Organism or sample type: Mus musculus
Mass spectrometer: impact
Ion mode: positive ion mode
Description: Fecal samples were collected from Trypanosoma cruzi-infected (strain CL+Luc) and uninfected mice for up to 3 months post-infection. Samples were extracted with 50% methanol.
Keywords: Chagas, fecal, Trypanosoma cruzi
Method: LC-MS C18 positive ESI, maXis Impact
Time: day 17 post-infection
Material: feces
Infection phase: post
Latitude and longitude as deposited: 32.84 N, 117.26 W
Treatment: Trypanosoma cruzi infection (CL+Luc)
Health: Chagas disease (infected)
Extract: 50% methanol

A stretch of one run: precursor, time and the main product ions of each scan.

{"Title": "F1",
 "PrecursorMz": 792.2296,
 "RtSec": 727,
 "mass": [117.095,99.085,467.311,175.135,745.516,482.317,496.331,453.293,157.126,744.849,745.189,424.270,447.293,679.463,737.503,709.477,569.377,767.510,511.334,535.345,313.202,651.430],
 "height": [999,953,914,866,844,841,829,815,811,739,738,718,700,678,660,653,635,596,590,590,575,563]}

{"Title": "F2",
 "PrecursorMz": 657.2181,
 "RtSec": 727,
 "mass": [467.311,438.289,447.294,409.268,496.331,483.312,409.770,117.096,496.835,389.253,518.349,525.352,653.416,380.245,396.242,541.343,599.390,453.291,497.329,381.241,628.409,433.282],
 "height": [999,678,644,596,540,528,510,506,504,499,497,492,483,479,457,453,451,447,447,443,413,409]}

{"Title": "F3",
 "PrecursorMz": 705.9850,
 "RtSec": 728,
 "mass": [703.720,702.732,703.473,117.095,704.473,702.982,703.978,704.215,409.263,226.952,703.231,525.346,693.466,157.124,467.315,548.360,447.290,467.810,525.859,591.384,89.065,496.329],
 "height": [999,773,640,450,403,336,308,268,259,250,223,214,214,213,206,203,202,193,189,189,187,187]}

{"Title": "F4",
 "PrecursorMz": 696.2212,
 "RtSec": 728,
 "mass": [696.221,692.717,692.961,693.222,681.704,693.460,467.312,117.096,692.463,496.328,409.775,409.268,157.124,584.388,526.349,438.288,468.297,226.956,497.328,562.376,693.720,681.450],
 "height": [999,548,398,262,219,207,141,136,133,132,129,120,115,115,112,110,109,104,98,95,94,90]}

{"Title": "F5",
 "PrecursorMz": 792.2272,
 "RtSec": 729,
 "mass": [117.096,175.137,482.316,467.309,447.296,511.335,419.263,424.272,745.180,505.332,99.085,767.514,737.499,409.271,496.332,453.298,157.125,482.818,233.178,744.844,745.513,621.416],
 "height": [999,822,724,715,679,645,632,629,577,575,564,559,556,532,522,498,494,492,486,484,477,471]}

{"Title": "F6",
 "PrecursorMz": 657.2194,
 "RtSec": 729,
 "mass": [438.286,467.319,431.280,541.353,467.809,554.372,489.323,496.333,117.095,653.412,380.247,518.346,525.351,447.292,483.308,554.876,621.419,175.137,417.262,505.336,409.270,637.428],
 "height": [999,730,719,658,641,635,610,576,557,550,531,520,501,476,472,472,466,440,421,415,409,409]}

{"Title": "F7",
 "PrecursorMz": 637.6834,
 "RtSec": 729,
 "mass": [637.686,226.953,438.290,634.185,634.420,634.680,390.853,496.337,322.870,439.285,117.094,409.277,554.868,583.894,621.423,525.351,540.355,467.305,612.407,634.942,162.054,215.147],
 "height": [999,213,186,185,101,97,95,95,90,88,85,76,76,76,72,72,71,70,69,68,67,61]}

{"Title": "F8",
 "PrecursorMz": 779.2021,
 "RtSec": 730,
 "mass": [779.207,759.523,518.345,409.265,496.335,467.310,157.127,175.136,460.300,777.023,525.354,447.295,554.374,402.262,489.323,679.461,467.810,438.290,576.382,759.859,117.096,380.251],
 "height": [999,76,72,71,70,67,66,65,63,59,56,52,52,52,50,50,48,47,46,45,45,43]}

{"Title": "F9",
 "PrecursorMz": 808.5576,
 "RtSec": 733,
 "mass": [808.555,533.356,446.286,505.338,504.328,562.376,475.306,117.095,447.295,525.842,737.519,165.105,417.265,591.395,709.471,175.136,533.862,446.794,591.895,438.289,755.865,402.263],
 "height": [999,63,46,44,42,42,41,39,38,36,33,33,32,32,32,31,31,30,28,27,26,25]}
